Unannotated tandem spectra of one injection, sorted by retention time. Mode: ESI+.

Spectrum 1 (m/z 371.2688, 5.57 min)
Ion m/z | intensity
:-: | :-:
147.116 | 999
325.250 | 502
199.149 | 472
145.100 | 427
213.164 | 368
211.147 | 341
307.243 | 301
197.131 | 275
185.134 | 198
159.118 | 182
353.244 | 160
157.106 | 155
171.121 | 144
119.084 | 144
335.239 | 137
148.117 | 124
105.070 | 112
326.258 | 112

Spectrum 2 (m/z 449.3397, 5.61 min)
Ion m/z | intensity
:-: | :-:
305.212 | 999
189.164 | 501
175.148 | 296
317.252 | 285
306.215 | 272
299.235 | 222
133.103 | 209
318.249 | 202
281.226 | 200
287.196 | 198
123.079 | 184
119.083 | 167
247.173 | 160
177.089 | 159
255.213 | 158
147.118 | 155
211.150 | 148
163.079 | 144

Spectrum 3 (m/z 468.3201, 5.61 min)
Ion m/z | intensity
:-: | :-:
184.073 | 999
125.000 | 104
185.075 | 86
175.108 | 45
151.079 | 32
135.078 | 30
191.104 | 24
145.100 | 21
159.120 | 20
104.107 | 20
86.096 | 18
171.108 | 18
190.092 | 17
177.088 | 16
165.098 | 16
249.168 | 16
173.091 | 16
251.175 | 15

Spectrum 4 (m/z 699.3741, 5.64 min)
Ion m/z | intensity
:-: | :-:
537.303 | 999
358.165 | 289
538.307 | 286
365.106 | 146
358.670 | 124
347.095 | 84
366.114 | 53
156.034 | 49
421.133 | 46

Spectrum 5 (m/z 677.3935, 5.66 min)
Ion m/z | intensity
:-: | :-:
261.222 | 999
243.210 | 277
335.258 | 235
262.225 | 186
135.116 | 148
353.269 | 141
149.132 | 139
173.133 | 123
121.100 | 103
163.148 | 96
161.132 | 92
109.100 | 86
95.084 | 83
279.234 | 80
145.101 | 71
159.116 | 70
133.100 | 65
187.146 | 61

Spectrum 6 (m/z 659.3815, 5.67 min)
Ion m/z | intensity
:-: | :-:
335.259 | 999
261.222 | 238
127.040 | 224
145.101 | 209
437.195 | 191
145.044 | 164
97.028 | 134
183.066 | 99
109.030 | 97
201.071 | 90
336.262 | 87
115.038 | 82
109.102 | 80
131.086 | 78
135.116 | 78
110.067 | 74
534.304 | 74
95.088 | 73

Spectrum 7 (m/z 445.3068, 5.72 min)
Ion m/z | intensity
:-: | :-:
427.285 | 999
409.274 | 663
227.143 | 519
331.226 | 391
428.290 | 376
311.198 | 361
301.180 | 360
265.157 | 272
245.151 | 261
173.096 | 252
183.136 | 237
283.170 | 220
121.064 | 216
183.118 | 208
391.262 | 206
203.142 | 201
313.216 | 194
237.165 | 181

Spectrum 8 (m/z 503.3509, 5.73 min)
Ion m/z | intensity
:-: | :-:
203.178 | 999
501.353 | 594
191.139 | 332
204.180 | 230
177.164 | 213
163.147 | 207
173.132 | 201
191.179 | 198
331.228 | 185
421.172 | 161
150.138 | 157
107.085 | 141
219.135 | 140
231.204 | 139
161.135 | 133
175.108 | 132
135.121 | 127
207.136 | 124

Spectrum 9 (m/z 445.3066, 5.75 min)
Ion m/z | intensity
:-: | :-:
427.284 | 999
409.274 | 621
331.226 | 358
428.288 | 319
227.144 | 316
173.096 | 297
265.159 | 292
301.181 | 291
391.263 | 261
165.127 | 253
181.122 | 244
283.169 | 242
311.201 | 235
109.064 | 217
245.153 | 212
410.276 | 209
185.131 | 205
121.064 | 187

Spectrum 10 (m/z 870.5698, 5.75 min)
Ion m/z | intensity
:-: | :-:
285.242 | 999
426.261 | 501
408.252 | 257
286.246 | 226
216.066 | 98
427.264 | 98
365.211 | 79
445.300 | 57
409.252 | 54
254.243 | 53
437.196 | 53
155.008 | 52
287.249 | 37
448.242 | 32
366.207 | 32
429.249 | 29
428.282 | 26
449.242 | 26

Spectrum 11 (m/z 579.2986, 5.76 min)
Ion m/z | intensity
:-: | :-:
261.221 | 999
243.211 | 306
353.269 | 219
262.225 | 194
335.257 | 138
173.133 | 113
149.131 | 109
163.147 | 92
159.118 | 91
135.116 | 76
147.116 | 74
121.100 | 73
187.148 | 63
133.100 | 59
161.133 | 57
177.161 | 46
109.101 | 46
354.269 | 45

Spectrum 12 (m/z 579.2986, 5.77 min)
Ion m/z | intensity
:-: | :-:
261.221 | 999
243.211 | 346
353.269 | 229
262.224 | 204
335.257 | 150
149.131 | 120
173.132 | 118
121.100 | 109
135.116 | 107
187.147 | 92
163.148 | 90
159.116 | 80
109.100 | 79
354.271 | 71
147.115 | 67
161.130 | 63
123.114 | 54
145.100 | 54

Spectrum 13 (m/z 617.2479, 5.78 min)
Ion m/z | intensity
:-: | :-:
300.991 | 999
317.179 | 578
335.192 | 449
282.978 | 369
375.029 | 282
540.011 | 209
264.972 | 182
599.222 | 180
391.217 | 176
557.219 | 165
182.991 | 145
477.997 | 124
240.971 | 121
301.991 | 119
201.013 | 117
357.019 | 112
558.215 | 101
219.018 | 98

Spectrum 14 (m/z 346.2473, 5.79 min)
Ion m/z | intensity
:-: | :-:
123.043 | 999
107.047 | 149
149.058 | 105
163.076 | 92
131.048 | 80
175.073 | 74
145.066 | 66
124.041 | 59
109.100 | 57
137.057 | 57
309.112 | 47
157.099 | 46
131.088 | 45
327.237 | 45
209.096 | 43
143.088 | 41

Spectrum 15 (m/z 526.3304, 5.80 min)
Ion m/z | intensity
:-: | :-:
309.256 | 999
355.263 | 388
145.100 | 275
337.253 | 222
310.262 | 218
201.161 | 139
356.268 | 138
199.147 | 118
149.131 | 112
215.177 | 109
373.275 | 104
213.164 | 100
147.118 | 98
185.131 | 79
159.118 | 77
319.244 | 76
161.133 | 74
245.151 | 67

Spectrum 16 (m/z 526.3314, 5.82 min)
Ion m/z | intensity
:-: | :-:
309.258 | 999
355.264 | 509
145.100 | 423
310.261 | 299
337.252 | 240
199.146 | 194
149.133 | 140
201.164 | 123
319.244 | 114
213.162 | 111
215.181 | 110
159.115 | 103
147.116 | 103
373.272 | 93
245.155 | 92
338.257 | 91
356.274 | 82
133.102 | 71

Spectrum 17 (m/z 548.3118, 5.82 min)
Ion m/z | intensity
:-: | :-:
530.284 | 999
531.291 | 479
512.276 | 408
494.005 | 388
180.098 | 316
271.061 | 284
236.188 | 253
483.340 | 250
197.159 | 230
431.218 | 221

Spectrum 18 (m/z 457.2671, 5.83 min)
Ion m/z | intensity
:-: | :-:
285.241 | 999
286.248 | 250
155.010 | 87
98.982 | 85
149.093 | 75
159.118 | 63
149.132 | 63
211.207 | 60
203.179 | 57
109.101 | 50
201.165 | 46
165.093 | 41
191.108 | 38
177.164 | 37
203.107 | 36
151.079 | 35
135.118 | 34
247.055 | 34

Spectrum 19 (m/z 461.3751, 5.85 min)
Ion m/z | intensity
:-: | :-:
165.090 | 999
149.096 | 153
135.082 | 131
177.167 | 110
236.126 | 92
459.334 | 78
219.172 | 76
187.151 | 71
201.164 | 67
225.045 | 66
143.098 | 64
426.322 | 64
151.075 | 64
100.022 | 61
169.103 | 61
105.061 | 60
165.062 | 57
189.124 | 56

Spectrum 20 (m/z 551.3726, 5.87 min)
Ion m/z | intensity
:-: | :-:
180.102 | 999
136.111 | 460
259.180 | 343
426.274 | 105
181.106 | 98
301.191 | 79
137.112 | 62
252.161 | 50
260.181 | 47
126.090 | 46
427.280 | 46
300.184 | 36
299.171 | 29
549.359 | 26
124.076 | 24
302.195 | 23
549.393 | 23
303.174 | 21

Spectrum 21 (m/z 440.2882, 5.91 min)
Ion m/z | intensity
:-: | :-:
299.257 | 999
300.260 | 256
243.231 | 156
109.101 | 86
438.282 | 54
137.132 | 53
123.117 | 52
268.264 | 51
161.133 | 43
437.284 | 39
133.101 | 38
95.083 | 38
299.211 | 37
319.200 | 35
201.166 | 32
244.228 | 31
175.144 | 29
378.658 | 28

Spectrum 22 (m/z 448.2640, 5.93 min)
Ion m/z | intensity
:-: | :-:
132.010 | 999
402.246 | 255
388.228 | 210
173.130 | 177
342.232 | 162
105.069 | 158
119.084 | 153
131.085 | 145
180.084 | 108
116.065 | 107
129.070 | 92
121.101 | 90
95.086 | 86
158.026 | 85
159.111 | 81
143.084 | 80
86.005 | 80
403.248 | 79

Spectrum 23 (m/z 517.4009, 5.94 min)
Ion m/z | intensity
:-: | :-:
184.074 | 999
515.369 | 784
487.376 | 587
264.264 | 468
515.336 | 462
252.264 | 316
311.260 | 285
499.335 | 226
265.280 | 220
488.388 | 213
282.284 | 210
431.236 | 170
414.219 | 166
189.124 | 164
202.017 | 164
371.206 | 161
394.212 | 155
481.322 | 145

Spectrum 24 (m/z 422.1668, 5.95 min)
Ion m/z | intensity
:-: | :-:
270.139 | 999
284.156 | 239
271.143 | 158
344.177 | 131
256.124 | 106
342.158 | 81
242.108 | 76
285.157 | 56
201.084 | 55
282.144 | 44
257.131 | 41
328.145 | 38
345.178 | 31
343.162 | 26
241.101 | 24
254.110 | 24
255.112 | 24
269.127 | 21

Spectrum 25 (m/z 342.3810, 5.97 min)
Ion m/z | intensity
:-: | :-:
186.223 | 999
184.207 | 965
202.213 | 761
200.199 | 273
105.031 | 214

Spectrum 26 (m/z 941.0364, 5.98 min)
Ion m/z | intensity
:-: | :-:
187.107 | 999
129.101 | 198
209.089 | 117
298.139 | 98
188.111 | 94
316.150 | 93
499.285 | 54
191.120 | 47
299.255 | 46
720.346 | 44
300.154 | 43
181.098 | 40
592.262 | 39
357.178 | 36
717.383 | 36
242.190 | 36
481.281 | 34
833.442 | 33

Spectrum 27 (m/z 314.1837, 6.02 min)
Ion m/z | intensity
:-: | :-:
131.049 | 999
103.054 | 364
138.092 | 275
161.059 | 248
135.044 | 85
187.074 | 83
157.065 | 74
132.051 | 72
314.179 | 54
162.062 | 50
139.091 | 36
104.053 | 33
294.181 | 29
129.067 | 29
149.060 | 29
130.998 | 24
136.047 | 24
171.081 | 24

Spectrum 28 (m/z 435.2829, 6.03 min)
Ion m/z | intensity
:-: | :-:
295.148 | 999
357.240 | 996
375.247 | 601
333.238 | 466
357.272 | 435
199.149 | 433
107.085 | 417
161.131 | 362
157.100 | 351
376.258 | 344
309.173 | 326
215.181 | 302
135.116 | 300
147.121 | 297
189.005 | 280
296.153 | 273
131.082 | 264
255.203 | 249

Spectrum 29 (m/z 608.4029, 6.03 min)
Ion m/z | intensity
:-: | :-:
286.149 | 999
273.145 | 819
335.127 | 738
199.117 | 361
171.128 | 224
287.163 | 207
336.128 | 176
115.084 | 75
431.243 | 67
182.101 | 65
230.128 | 61
157.099 | 53
227.067 | 52
123.043 | 48
204.121 | 48
161.128 | 47
230.956 | 47
337.124 | 46

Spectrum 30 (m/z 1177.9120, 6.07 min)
Ion m/z | intensity
:-: | :-:
357.279 | 999
358.282 | 250
375.289 | 164
785.591 | 103
339.268 | 59
786.594 | 50
376.293 | 40
359.285 | 30
767.580 | 22
340.271 | 17
393.300 | 15
787.598 | 13
768.585 | 10

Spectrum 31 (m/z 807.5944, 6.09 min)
Ion m/z | intensity
:-: | :-:
415.281 | 999
416.285 | 264
433.292 | 115
413.265 | 91
357.278 | 61
417.289 | 34
434.297 | 31
414.268 | 30
358.282 | 20
449.256 | 12

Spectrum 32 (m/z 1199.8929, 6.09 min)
Ion m/z | intensity
:-: | :-:
415.282 | 999
416.285 | 257
433.292 | 109
807.574 | 92
413.267 | 50
808.575 | 48
417.288 | 35
434.295 | 28
414.270 | 17
809.576 | 14

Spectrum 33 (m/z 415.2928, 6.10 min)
Ion m/z | intensity
:-: | :-:
413.266 | 999
357.280 | 432
147.116 | 192
355.266 | 180
201.160 | 178
261.187 | 174
215.179 | 160
135.114 | 151
275.199 | 129
195.137 | 116
161.132 | 99
107.085 | 99
133.100 | 97
187.146 | 97
145.102 | 93
95.088 | 90
243.214 | 87
213.160 | 86

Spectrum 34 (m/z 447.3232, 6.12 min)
Ion m/z | intensity
:-: | :-:
315.233 | 999
429.298 | 709
411.288 | 566
187.147 | 565
297.220 | 462
173.131 | 415
133.102 | 391
145.100 | 310
159.117 | 262
185.131 | 245
316.236 | 245
239.179 | 237
279.209 | 232
333.244 | 230
199.147 | 221
229.161 | 199
147.115 | 197
412.293 | 191

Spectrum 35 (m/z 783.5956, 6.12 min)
Ion m/z | intensity
:-: | :-:
355.263 | 999
373.274 | 476
357.277 | 366
337.254 | 354
356.266 | 275
374.278 | 125
338.255 | 115
358.283 | 97
319.243 | 51
221.152 | 38
339.272 | 37
247.169 | 36
349.200 | 26
195.133 | 25
447.237 | 24
235.170 | 23
147.120 | 21
375.284 | 20

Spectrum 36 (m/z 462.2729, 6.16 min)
Ion m/z | intensity
:-: | :-:
419.217 | 999
299.257 | 589
300.263 | 242
195.005 | 220
420.225 | 183
401.203 | 173
120.966 | 153
308.944 | 124
176.992 | 116
189.124 | 100
339.257 | 97
151.072 | 94
453.202 | 78
446.347 | 77
243.233 | 75
164.009 | 74
251.026 | 72
299.210 | 69

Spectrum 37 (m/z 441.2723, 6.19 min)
Ion m/z | intensity
:-: | :-:
299.258 | 999
155.010 | 605
98.983 | 291
300.260 | 210
268.263 | 151
269.263 | 56
156.014 | 44
173.018 | 33
243.231 | 30
229.046 | 27
109.100 | 26
301.267 | 25
123.116 | 23
149.096 | 20
207.210 | 19
124.014 | 16
216.072 | 14
140.014 | 13

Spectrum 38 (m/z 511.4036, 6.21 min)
Ion m/z | intensity
:-: | :-:
137.105 | 999
339.267 | 490
475.368 | 402
321.255 | 350
201.161 | 203
476.372 | 196
213.163 | 193
493.379 | 173
211.150 | 163
457.362 | 160
225.162 | 155
215.180 | 145
322.264 | 129
340.266 | 125
131.087 | 117
229.159 | 117
159.119 | 99
453.190 | 93

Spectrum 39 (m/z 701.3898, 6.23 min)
Ion m/z | intensity
:-: | :-:
539.326 | 999
393.260 | 566
540.320 | 445
365.107 | 234
644.010 | 159
541.315 | 150
421.123 | 146
359.142 | 124
368.677 | 124
299.255 | 123
299.280 | 118
347.086 | 114
699.400 | 110
369.173 | 91
182.035 | 89
211.144 | 89
401.286 | 89
207.179 | 88

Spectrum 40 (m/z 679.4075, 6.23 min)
Ion m/z | intensity
:-: | :-:
263.236 | 999
245.225 | 674
337.273 | 559
264.241 | 230
149.134 | 189
161.136 | 178
95.084 | 135
123.114 | 134
246.231 | 121
121.099 | 93
163.147 | 90
338.284 | 90
189.160 | 84
147.118 | 83
135.117 | 79
151.146 | 77
175.149 | 76
163.059 | 76

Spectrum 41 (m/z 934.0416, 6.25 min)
Ion m/z | intensity
:-: | :-:
187.107 | 999
129.102 | 209
290.079 | 166
500.212 | 161
387.134 | 142
209.092 | 109
613.307 | 96
684.332 | 88
499.285 | 79
181.096 | 68
501.221 | 68
494.325 | 65
472.223 | 57
316.153 | 57
291.082 | 52
324.223 | 51
622.027 | 51
102.053 | 50

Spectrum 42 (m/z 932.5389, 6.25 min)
Ion m/z | intensity
:-: | :-:
187.108 | 999
209.092 | 203
129.102 | 163
500.216 | 118
188.112 | 108
613.311 | 94
499.289 | 80
387.131 | 74
316.149 | 71
359.235 | 66
298.139 | 63
472.225 | 59
290.080 | 59
215.142 | 53
614.305 | 51
500.292 | 50
511.322 | 50
228.132 | 49

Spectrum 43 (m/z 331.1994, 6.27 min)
Ion m/z | intensity
:-: | :-:
215.106 | 999
285.184 | 514
267.175 | 307
225.128 | 297
191.106 | 265
197.096 | 247
243.138 | 227
173.060 | 216
229.122 | 196
216.110 | 169
203.107 | 122
205.121 | 106
187.075 | 104
286.188 | 102
217.122 | 99
183.081 | 95
200.083 | 81
268.178 | 76

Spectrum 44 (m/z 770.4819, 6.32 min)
Ion m/z | intensity
:-: | :-:
299.258 | 999
300.261 | 269
440.274 | 193
441.281 | 102
622.034 | 102
441.334 | 84
268.260 | 82
379.222 | 81
422.261 | 80
331.196 | 71
353.170 | 62
198.053 | 59
393.253 | 54
335.218 | 53
225.219 | 49
540.005 | 47
437.149 | 44
435.207 | 42

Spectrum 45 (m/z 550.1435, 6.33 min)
Ion m/z | intensity
:-: | :-:
435.179 | 999
190.962 | 621
453.195 | 508
540.009 | 333
228.972 | 316
172.950 | 285
210.968 | 279
215.991 | 231
393.968 | 212
454.195 | 199
547.350 | 187
251.994 | 181
160.081 | 177
179.973 | 154
478.240 | 152
192.958 | 134
436.184 | 132
176.967 | 129

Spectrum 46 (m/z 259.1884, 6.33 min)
Ion m/z | intensity
:-: | :-:
190.962 | 999
172.952 | 296
136.931 | 218
228.977 | 176
215.119 | 173
154.942 | 169
192.957 | 75
229.133 | 75
210.970 | 67
188.104 | 57
230.146 | 54
200.090 | 45
243.149 | 43
199.091 | 40
202.149 | 40
246.984 | 37
214.156 | 34
227.128 | 33

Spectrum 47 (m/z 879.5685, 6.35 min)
Ion m/z | intensity
:-: | :-:
299.258 | 999
440.277 | 542
422.267 | 208
441.279 | 168
300.260 | 135
379.228 | 98
216.063 | 84
268.264 | 73
423.265 | 60
155.012 | 35
622.017 | 31
198.054 | 30
337.268 | 27
173.018 | 27
441.244 | 26
301.269 | 26
380.223 | 25
173.079 | 25

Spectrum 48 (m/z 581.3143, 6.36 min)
Ion m/z | intensity
:-: | :-:
263.238 | 999
245.227 | 630
337.273 | 384
109.102 | 214
264.243 | 192
146.059 | 188
246.231 | 170
338.275 | 142
147.118 | 137
189.161 | 135
133.098 | 134
174.056 | 129
149.131 | 122
121.101 | 121
175.145 | 117
123.116 | 109
95.083 | 108
163.149 | 108

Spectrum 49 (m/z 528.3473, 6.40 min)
Ion m/z | intensity
:-: | :-:
492.311 | 999
339.268 | 461
236.092 | 378
493.314 | 345
321.257 | 256
215.179 | 226
229.159 | 167
201.162 | 144
340.271 | 131
161.131 | 127
147.116 | 125
177.127 | 125
149.131 | 118
211.149 | 112
175.148 | 97
154.049 | 94
229.196 | 94
187.147 | 89

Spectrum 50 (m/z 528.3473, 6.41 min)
Ion m/z | intensity
:-: | :-:
492.311 | 999
339.268 | 561
236.092 | 372
493.314 | 337
321.257 | 273
215.180 | 242
229.158 | 184
201.163 | 171
340.272 | 141
211.148 | 133
161.131 | 128
218.081 | 121
135.117 | 119
149.131 | 118
229.195 | 105
177.127 | 104
147.116 | 103
203.143 | 94

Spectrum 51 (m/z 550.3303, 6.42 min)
Ion m/z | intensity
:-: | :-:
532.304 | 999
533.306 | 435
184.073 | 229
534.321 | 108
339.270 | 101
548.267 | 93
514.294 | 67
121.098 | 58
492.304 | 56
494.007 | 53
95.085 | 51
147.118 | 50
165.090 | 50
229.153 | 50
301.194 | 48
134.095 | 47
397.265 | 46
321.268 | 44

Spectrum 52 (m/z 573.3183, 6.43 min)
Ion m/z | intensity
:-: | :-:
313.274 | 999
314.276 | 243
155.010 | 166
98.983 | 64
173.021 | 52
261.036 | 46
109.098 | 29
239.236 | 26
335.069 | 25
317.064 | 20
184.073 | 19
95.084 | 18
315.280 | 17
401.291 | 16
97.100 | 11
257.247 | 11
127.038 | 10

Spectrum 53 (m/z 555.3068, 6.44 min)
Ion m/z | intensity
:-: | :-:
155.011 | 999
98.982 | 209
313.275 | 147
109.102 | 73
239.237 | 72
553.329 | 70
95.084 | 67
552.316 | 61
314.280 | 57
317.060 | 44
165.091 | 41
370.201 | 40
243.023 | 39
156.013 | 38
184.071 | 36
349.279 | 36
339.259 | 35
111.118 | 33

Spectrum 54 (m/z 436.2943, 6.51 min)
Ion m/z | intensity
:-: | :-:
264.268 | 999
282.280 | 267
265.271 | 175
109.100 | 131
95.086 | 103
110.096 | 85
283.285 | 83
362.239 | 81
266.277 | 79
418.276 | 79
173.020 | 77
155.012 | 76
173.093 | 75
434.260 | 74
137.096 | 63
163.152 | 61
123.106 | 59
201.155 | 58

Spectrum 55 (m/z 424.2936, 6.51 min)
Ion m/z | intensity
:-: | :-:
252.268 | 999
253.268 | 333
270.283 | 270
322.311 | 156
165.089 | 144
406.273 | 118
350.247 | 75
271.284 | 68
109.098 | 67
160.095 | 66
147.114 | 61
321.101 | 57
189.168 | 57
155.009 | 54
263.074 | 51
404.196 | 51
175.141 | 50
313.211 | 49

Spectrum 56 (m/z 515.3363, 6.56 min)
Ion m/z | intensity
:-: | :-:
261.222 | 999
135.116 | 306
243.212 | 273
149.133 | 261
262.223 | 217
121.101 | 190
173.134 | 168
145.097 | 165
147.117 | 152
515.338 | 148
109.100 | 145
335.257 | 134
159.117 | 132
107.086 | 132
161.131 | 114
95.085 | 113
131.085 | 109
187.145 | 104

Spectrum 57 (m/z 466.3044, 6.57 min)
Ion m/z | intensity
:-: | :-:
325.271 | 999
155.009 | 543
151.076 | 299
326.270 | 218
98.981 | 152
312.260 | 126
135.115 | 96
95.085 | 94
311.255 | 90
121.102 | 86
109.102 | 78
156.017 | 77
149.092 | 70
294.281 | 69
107.084 | 68
123.116 | 62
251.246 | 60
173.015 | 55

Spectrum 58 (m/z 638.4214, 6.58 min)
Ion m/z | intensity
:-: | :-:
152.070 | 999
134.058 | 963
135.063 | 152
153.074 | 150
469.326 | 102
152.046 | 96
106.054 | 71
147.114 | 70
622.032 | 61
201.071 | 59
173.130 | 59
349.242 | 56
220.149 | 56
105.034 | 53
468.152 | 51
134.011 | 50
239.101 | 49
619.329 | 49

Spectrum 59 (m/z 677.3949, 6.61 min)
Ion m/z | intensity
:-: | :-:
349.235 | 999
350.238 | 211
515.316 | 106
351.241 | 25
516.328 | 18
353.307 | 17
350.179 | 13
352.255 | 11

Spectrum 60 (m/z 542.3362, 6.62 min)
Ion m/z | intensity
:-: | :-:
483.248 | 999
104.106 | 290
484.251 | 274
146.981 | 247
337.274 | 149
184.074 | 83
485.253 | 54
439.221 | 35
338.277 | 30
105.110 | 22
473.199 | 21
337.206 | 21
502.329 | 19
176.990 | 16
240.098 | 14
95.085 | 13
86.095 | 12
164.991 | 11

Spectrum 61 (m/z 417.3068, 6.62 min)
Ion m/z | intensity
:-: | :-:
145.061 | 999
237.220 | 544
266.247 | 477
106.050 | 339
116.033 | 235
219.211 | 191
163.072 | 173
135.117 | 166
121.098 | 165
161.135 | 161
146.059 | 128
273.223 | 119
337.206 | 109
137.130 | 108
104.108 | 108
149.129 | 101
267.253 | 93
143.044 | 88

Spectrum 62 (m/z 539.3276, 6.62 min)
Ion m/z | intensity
:-: | :-:
483.248 | 999
104.106 | 332
146.981 | 215
337.273 | 195
502.331 | 82
484.250 | 70
473.196 | 65
184.073 | 65
337.203 | 54
439.220 | 29
503.330 | 25
86.096 | 25
240.099 | 23
474.203 | 21
216.975 | 21
502.258 | 15
359.252 | 14
455.190 | 14

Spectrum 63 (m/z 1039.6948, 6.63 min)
Ion m/z | intensity
:-: | :-:
520.339 | 999
521.343 | 271
184.073 | 234
104.106 | 128
502.328 | 52
522.346 | 49
542.324 | 27
503.332 | 17
185.076 | 14
534.355 | 13
483.244 | 12
543.326 | 12
623.439 | 11

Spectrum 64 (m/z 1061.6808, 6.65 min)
Ion m/z | intensity
:-: | :-:
520.340 | 999
542.321 | 807
544.339 | 747
104.106 | 491
184.073 | 428
483.249 | 382
521.343 | 202
545.347 | 168
543.323 | 157
484.247 | 82
566.324 | 56
502.327 | 47
526.328 | 46
185.079 | 42
534.352 | 39
507.253 | 29
503.333 | 24
155.071 | 22

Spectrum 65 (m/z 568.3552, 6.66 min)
Ion m/z | intensity
:-: | :-:
184.073 | 999
104.106 | 262
507.249 | 205
508.253 | 93
146.981 | 64
185.075 | 61
124.999 | 43
550.329 | 20
86.095 | 19
509.261 | 16
258.108 | 14
383.260 | 14
566.320 | 12

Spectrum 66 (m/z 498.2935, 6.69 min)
Ion m/z | intensity
:-: | :-:
313.273 | 999
314.275 | 200
184.074 | 164
144.080 | 110
326.266 | 108
155.008 | 102
173.018 | 97
98.985 | 69
88.037 | 62
198.977 | 62
325.273 | 52
239.229 | 51
327.276 | 49
336.293 | 48
280.265 | 48
95.083 | 44
149.131 | 39
123.122 | 31

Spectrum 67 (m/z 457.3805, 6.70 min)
Ion m/z | intensity
:-: | :-:
155.010 | 999
98.983 | 417
147.114 | 180
314.280 | 167
203.179 | 161
201.164 | 141
161.131 | 139
119.087 | 135
187.149 | 130
421.339 | 120
217.192 | 117
107.084 | 112
221.189 | 98
165.097 | 94
173.135 | 85
149.131 | 78
175.151 | 74
216.177 | 70

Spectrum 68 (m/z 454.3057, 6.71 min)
Ion m/z | intensity
:-: | :-:
313.274 | 999
155.009 | 301
314.278 | 223
98.984 | 110
257.247 | 110
282.282 | 83
201.165 | 61
239.239 | 52
109.100 | 36
189.164 | 35
175.113 | 31
123.119 | 28
187.148 | 25
173.019 | 25
283.286 | 24
95.085 | 23
203.181 | 22
229.047 | 22

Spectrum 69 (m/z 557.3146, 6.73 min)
Ion m/z | intensity
:-: | :-:
313.274 | 999
239.237 | 558
314.277 | 195
257.248 | 143
240.242 | 109
109.101 | 98
95.084 | 70
123.117 | 54
221.228 | 49
191.001 | 42
137.132 | 37
275.259 | 26
258.252 | 25
331.284 | 22
97.100 | 22
99.043 | 20
109.029 | 20
111.119 | 20

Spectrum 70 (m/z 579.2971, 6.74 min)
Ion m/z | intensity
:-: | :-:
353.266 | 999
354.271 | 235
249.005 | 178
230.991 | 115
341.050 | 67
155.008 | 55
149.020 | 38
115.035 | 32
395.280 | 31
212.985 | 28
146.971 | 22
355.272 | 20
445.290 | 20
481.322 | 18
133.023 | 16
251.001 | 15
353.195 | 15
223.058 | 15

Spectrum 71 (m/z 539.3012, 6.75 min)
Ion m/z | intensity
:-: | :-:
537.304 | 999
109.027 | 200
313.276 | 130
239.237 | 111
111.041 | 86
191.000 | 84
537.229 | 74
109.099 | 65
172.991 | 64
99.043 | 42
181.122 | 39
192.002 | 37
182.081 | 36
132.996 | 35
209.009 | 34
127.039 | 33
95.082 | 32
145.048 | 27

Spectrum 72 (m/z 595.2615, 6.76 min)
Ion m/z | intensity
:-: | :-:
300.991 | 999
282.977 | 671
331.217 | 411
264.969 | 343
313.206 | 295
375.027 | 201
201.006 | 183
339.287 | 140
535.221 | 133
369.231 | 130
258.976 | 97
387.242 | 92
332.215 | 91
467.191 | 85
240.966 | 83
507.227 | 81
246.960 | 81
357.021 | 81

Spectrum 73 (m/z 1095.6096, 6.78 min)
Ion m/z | intensity
:-: | :-:
539.288 | 999
239.238 | 339
540.291 | 258
537.305 | 196
313.272 | 127
538.307 | 76
191.000 | 74
541.287 | 64
240.240 | 48
257.247 | 43
355.287 | 34
127.038 | 31
209.012 | 30
109.025 | 26
210.015 | 23
265.036 | 19
111.041 | 17
151.145 | 16

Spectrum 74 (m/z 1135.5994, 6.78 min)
Ion m/z | intensity
:-: | :-:
353.266 | 999
579.282 | 994
580.283 | 250
354.269 | 149
539.284 | 109
249.005 | 83
581.281 | 82
230.993 | 71
341.057 | 39
355.275 | 33
561.257 | 27
580.226 | 25
313.270 | 24
331.278 | 23
562.274 | 22
343.052 | 21
155.068 | 21
212.987 | 21

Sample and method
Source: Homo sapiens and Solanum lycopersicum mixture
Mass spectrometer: maXis
Run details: serum percent: 20; material: mixture of human serum (NIST SRM 1950), human fecal extracts and tomato seedling extract; extract: 70/30 methanol/water, SPE Oasis HLB
Title: Gradient benchmark dataset for ordination methods (q-TOF data only)
Accession: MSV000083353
